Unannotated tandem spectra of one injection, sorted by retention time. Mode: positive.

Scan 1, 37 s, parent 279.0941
219.057 <1.000> 149.023 <0.404> 279.093 <0.270> 113.869 <0.269> 167.085 <0.220> 57.935 <0.183> 165.885 <0.169> 197.875 <0.128> 195.080 <0.117> 84.960 <0.096> 177.071 <0.079> 79.054 <0.070> 183.895 <0.060> 58.896 <0.057> 199.891 <0.056> 164.051 <0.049> 178.077 <0.048>

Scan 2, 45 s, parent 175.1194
70.065 <1.000> 53.939 <0.332> 60.055 <0.191> 92.900 <0.088> 70.942 <0.082> 88.952 <0.071> 126.955 <0.055> 55.934 <0.048> 72.937 <0.047> 116.070 <0.040> 105.955 <0.037> 133.949 <0.035> 71.049 <0.032> 90.948 <0.031> 91.054 <0.025> 69.934 <0.025> 94.965 <0.022>

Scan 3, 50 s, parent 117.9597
58.065 <1.000> 59.073 <0.673> 76.933 <0.128> 94.943 <0.059> 59.930 <0.049>

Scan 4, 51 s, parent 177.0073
55.934 <1.000> 72.937 <0.262> 56.965 <0.226> 90.947 <0.208> 128.950 <0.158> 107.950 <0.104> 96.961 <0.095> 135.945 <0.061> 114.971 <0.060> 71.929 <0.056> 89.940 <0.049> 73.945 <0.031> 113.963 <0.027> 130.981 <0.023> 131.001 <0.022> 60.044 <0.022>

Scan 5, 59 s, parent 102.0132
56.965 <1.000> 78.997 <0.062> 60.958 <0.048> 97.008 <0.044> 79.018 <0.035> 58.065 <0.032>

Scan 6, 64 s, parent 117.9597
58.065 <1.000> 59.073 <0.675> 76.933 <0.133> 94.943 <0.064> 59.930 <0.058>

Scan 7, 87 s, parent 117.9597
58.065 <1.000> 59.073 <0.676> 76.933 <0.130> 94.943 <0.071> 59.930 <0.059>

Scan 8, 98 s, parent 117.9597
58.065 <1.000> 59.073 <0.693> 76.933 <0.133> 94.944 <0.067> 59.930 <0.061>

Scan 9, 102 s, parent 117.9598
58.065 <1.000> 59.073 <0.693> 76.933 <0.146> 94.944 <0.075> 59.930 <0.062>

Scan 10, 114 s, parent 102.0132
56.964 <1.000> 78.997 <0.039> 60.957 <0.038> 79.017 <0.038> 97.007 <0.030> 70.012 <0.020>

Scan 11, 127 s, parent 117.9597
58.065 <1.000> 59.073 <0.691> 76.933 <0.124> 94.943 <0.071> 59.930 <0.054>

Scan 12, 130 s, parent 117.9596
58.065 <1.000> 59.073 <0.672> 76.933 <0.126> 94.943 <0.063> 59.930 <0.054>

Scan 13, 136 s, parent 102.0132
56.965 <1.000> 79.017 <0.037> 60.957 <0.024> 78.997 <0.022> 97.007 <0.020>

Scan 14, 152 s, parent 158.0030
78.997 <1.000> 97.007 <0.791> 106.992 <0.265> 75.935 <0.131> 74.937 <0.129> 125.002 <0.079> 53.939 <0.078> 60.986 <0.077> 93.946 <0.076> 92.948 <0.071> 70.941 <0.058> 116.966 <0.047> 143.073 <0.046> 57.070 <0.027> 88.952 <0.027> 58.065 <0.026> 129.986 <0.024>

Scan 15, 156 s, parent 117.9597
58.065 <1.000> 59.073 <0.666> 76.933 <0.117> 94.943 <0.064> 59.930 <0.046>

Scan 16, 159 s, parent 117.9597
58.065 <1.000> 59.073 <0.684> 76.933 <0.098> 94.943 <0.048> 59.930 <0.044>

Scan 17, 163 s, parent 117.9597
58.065 <1.000> 59.073 <0.683> 76.933 <0.109> 94.943 <0.051> 59.930 <0.042>

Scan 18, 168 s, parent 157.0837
74.937 <1.000> 53.939 <0.692> 92.948 <0.524> 70.942 <0.283> 115.964 <0.256> 88.952 <0.184> 57.935 <0.109> 69.934 <0.073> 105.955 <0.066> 116.972 <0.046> 110.958 <0.041> 126.955 <0.041> 133.975 <0.036> 111.968 <0.031> 87.944 <0.030> 123.965 <0.025> 56.965 <0.025> 112.976 <0.023>

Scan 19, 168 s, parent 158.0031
97.007 <1.000> 78.997 <0.485> 106.992 <0.144> 125.002 <0.116> 74.937 <0.114> 75.935 <0.103> 93.946 <0.063> 53.939 <0.055> 92.948 <0.052> 116.966 <0.048> 60.986 <0.047> 70.941 <0.030> 57.070 <0.022> 88.952 <0.022> 111.956 <0.022> 143.073 <0.022>

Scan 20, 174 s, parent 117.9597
58.065 <1.000> 59.073 <0.682> 76.933 <0.093> 94.943 <0.050> 59.930 <0.042>

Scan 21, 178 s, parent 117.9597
58.065 <1.000> 59.073 <0.678> 76.933 <0.100> 94.943 <0.047> 59.930 <0.046>

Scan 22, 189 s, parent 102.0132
56.965 <1.000> 79.018 <0.039> 70.012 <0.021>

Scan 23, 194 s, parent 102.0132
56.965 <1.000> 79.018 <0.037> 70.012 <0.023>

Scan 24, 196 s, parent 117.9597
58.065 <1.000> 59.073 <0.665> 76.933 <0.084> 94.944 <0.045> 59.930 <0.033>

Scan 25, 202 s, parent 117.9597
58.065 <1.000> 59.073 <0.696> 76.933 <0.098> 94.943 <0.046> 59.930 <0.036>

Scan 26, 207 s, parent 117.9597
58.065 <1.000> 59.073 <0.692> 76.933 <0.098> 94.943 <0.047> 59.930 <0.036>

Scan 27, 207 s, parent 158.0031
78.997 <1.000> 97.007 <0.816> 106.992 <0.269> 74.937 <0.149> 75.935 <0.145> 93.946 <0.119> 95.085 <0.100> 60.986 <0.090> 92.948 <0.072> 53.939 <0.068> 125.002 <0.062> 67.054 <0.047> 58.065 <0.041> 116.966 <0.040> 70.942 <0.039> 98.956 <0.029> 81.070 <0.028> 57.935 <0.025> 57.070 <0.024> 143.073 <0.023> 69.070 <0.022> 80.945 <0.021>

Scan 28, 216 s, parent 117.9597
58.065 <1.000> 59.073 <0.685> 76.933 <0.082> 94.943 <0.042> 59.930 <0.037>

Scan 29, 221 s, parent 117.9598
58.065 <1.000> 59.073 <0.681> 76.933 <0.081> 94.943 <0.040> 59.930 <0.036>

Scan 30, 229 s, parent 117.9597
58.065 <1.000> 59.073 <0.660> 76.933 <0.076> 94.943 <0.036> 59.930 <0.033>

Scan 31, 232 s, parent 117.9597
58.065 <1.000> 59.073 <0.677> 76.933 <0.081> 94.943 <0.038> 59.930 <0.037>

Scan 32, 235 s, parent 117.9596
58.065 <1.000> 59.073 <0.686> 76.933 <0.081> 94.943 <0.042> 59.930 <0.031>

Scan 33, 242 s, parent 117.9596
58.065 <1.000> 59.073 <0.677> 76.933 <0.077> 94.943 <0.035> 59.930 <0.032>

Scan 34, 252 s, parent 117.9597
58.065 <1.000> 59.073 <0.676> 76.933 <0.069> 94.943 <0.033> 59.930 <0.028>

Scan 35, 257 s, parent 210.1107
116.966 <1.000> 139.982 <0.129> 144.961 <0.126> 98.956 <0.103> 80.945 <0.088> 133.126 <0.060> 130.982 <0.053> 151.040 <0.051> 192.231 <0.051>

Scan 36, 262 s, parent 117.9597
58.065 <1.000> 59.073 <0.671> 76.933 <0.070> 94.943 <0.042> 59.930 <0.032>

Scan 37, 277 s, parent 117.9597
58.065 <1.000> 59.073 <0.693> 76.933 <0.079> 94.944 <0.042> 59.930 <0.036>

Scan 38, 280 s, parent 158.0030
78.997 <1.000> 97.008 <0.734> 106.992 <0.271> 74.938 <0.177> 75.936 <0.177> 93.946 <0.115> 60.987 <0.103> 92.948 <0.093> 125.003 <0.084> 53.939 <0.065> 58.065 <0.038> 70.942 <0.033> 95.085 <0.029> 116.968 <0.027> 120.024 <0.027> 115.964 <0.026> 143.073 <0.025> 57.070 <0.025> 81.070 <0.022> 57.935 <0.021>

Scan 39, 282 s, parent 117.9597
58.065 <1.000> 59.073 <0.697> 76.933 <0.071> 94.943 <0.037> 59.930 <0.026>

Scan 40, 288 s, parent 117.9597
58.065 <1.000> 59.073 <0.687> 76.933 <0.062> 94.943 <0.035> 59.930 <0.027>

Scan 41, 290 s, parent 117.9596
58.065 <1.000> 59.073 <0.694> 76.933 <0.068> 94.943 <0.039> 59.930 <0.033>

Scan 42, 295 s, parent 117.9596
58.065 <1.000> 59.073 <0.711> 76.933 <0.071> 94.943 <0.040> 59.930 <0.030>

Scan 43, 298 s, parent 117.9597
58.065 <1.000> 59.073 <0.687> 76.933 <0.067> 94.943 <0.035> 59.930 <0.029>

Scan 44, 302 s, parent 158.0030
78.997 <1.000> 97.007 <0.712> 106.992 <0.284> 74.937 <0.188> 75.935 <0.181> 93.946 <0.115> 92.948 <0.103> 60.986 <0.081> 125.002 <0.075> 53.939 <0.071> 57.070 <0.036> 57.935 <0.030> 70.942 <0.030> 115.964 <0.028> 102.012 <0.028> 95.085 <0.026> 73.028 <0.023> 116.967 <0.023> 58.065 <0.022> 67.054 <0.021>

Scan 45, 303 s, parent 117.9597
58.065 <1.000> 59.073 <0.696> 76.933 <0.079> 94.943 <0.035> 59.930 <0.029>

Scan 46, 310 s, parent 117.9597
58.065 <1.000> 59.073 <0.687> 76.933 <0.077> 94.943 <0.036> 59.930 <0.030>

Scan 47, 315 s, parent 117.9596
58.065 <1.000> 59.073 <0.677> 76.933 <0.059> 94.943 <0.031> 59.930 <0.026>

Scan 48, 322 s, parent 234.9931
105.033 <1.000> 55.934 <0.721> 199.976 <0.109> 167.986 <0.077> 57.070 <0.064> 179.107 <0.038> 181.967 <0.033> 95.049 <0.031>

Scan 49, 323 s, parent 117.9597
58.065 <1.000> 59.073 <0.704> 76.933 <0.069> 94.943 <0.036> 59.930 <0.027>

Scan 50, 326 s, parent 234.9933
105.033 <1.000> 55.934 <0.813> 181.966 <0.118> 167.986 <0.059> 149.976 <0.052> 57.070 <0.052> 95.049 <0.044> 199.976 <0.039> 125.976 <0.026> 72.937 <0.023> 90.947 <0.021> 223.180 <0.020>

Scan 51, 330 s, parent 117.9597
58.065 <1.000> 59.073 <0.687> 76.933 <0.055> 94.943 <0.038> 59.930 <0.023>

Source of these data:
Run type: blank
Method: Orbitrap ID-X, LC-MS/MS
Title: MZmine-GNPS FBMN-IIMN Workshop Prague 2021 Raw and Processeed Data
